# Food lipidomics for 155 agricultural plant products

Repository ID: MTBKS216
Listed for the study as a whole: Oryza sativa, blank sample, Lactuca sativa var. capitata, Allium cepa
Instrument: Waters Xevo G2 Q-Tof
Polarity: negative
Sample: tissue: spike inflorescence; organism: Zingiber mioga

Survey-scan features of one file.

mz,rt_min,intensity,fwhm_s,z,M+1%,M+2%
846.7016,6.54,2.0e3,2,-,-,-
845.6994,6.55,2.2e3,4,-,-,-
1444.9252,6.55,1.6e3,2,-,-,-
629.5520,6.55,1.4e3,2,1,31,-
1153.8194,6.56,1.7e3,13,-,-,-
1057.7926,6.56,1.2e3,7,-,-,-
1151.8030,6.57,1.2e3,5,-,-,-
1178.8552,6.58,1.4e3,4,-,-,-
1188.8799,6.59,1.5e3,6,1,80,-
870.6732,6.59,1.4e3,6,-,-,-
740.6776,6.61,3.4e3,3,-,-,-
695.4632,6.61,1.5e3,28,-,-,-
741.6764,6.62,1.6e3,5,-,-,-
887.6979,6.64,3.2e3,4,1,67,-
1170.8393,6.64,1.3e3,2,-,-,-
617.5530,6.64,1.2e3,4,-,-,-
887.6903,6.64,2.7e3,5,-,-,-
100.9342,6.66,1.5e3,13,-,-,-
1007.7752,6.70,7.1e3,5,1,65,25
631.5680,6.72,9.6e3,5,1,40,12
657.5826,6.74,1.8e4,5,1,43,12
694.5586,6.74,1.6e3,6,-,-,-
1445.9432,6.75,2.6e3,9,1,83,49
1033.7905,6.81,6.5e3,6,1,77,-
1152.8182,6.81,2.6e3,18,1,77,-
671.4656,6.81,2.6e3,69,-,-,-
697.4787,6.82,1.2e3,10,-,-,-
1035.8018,6.83,2.3e3,5,-,-,-
100.9325,6.83,1.5e3,9,-,-,-
479.4834,6.86,8.1e3,5,1,37,8
1061.7971,6.89,1.8e3,3,1,57,-
826.6634,6.89,1.4e3,3,-,-,-
845.7045,6.91,2.2e3,6,1,68,35
587.5419,6.91,1.9e3,3,-,-,-
613.5558,6.93,3.9e3,5,-,-,-
180.8402,6.93,1.4e3,27,-,-,-
1152.8057,6.93,1.9e3,2,-,-,-
671.4593,6.93,1.4e3,2,-,-,-
1109.8340,6.93,1.3e3,6,-,-,-
614.5607,6.94,1.8e3,4,-,-,-
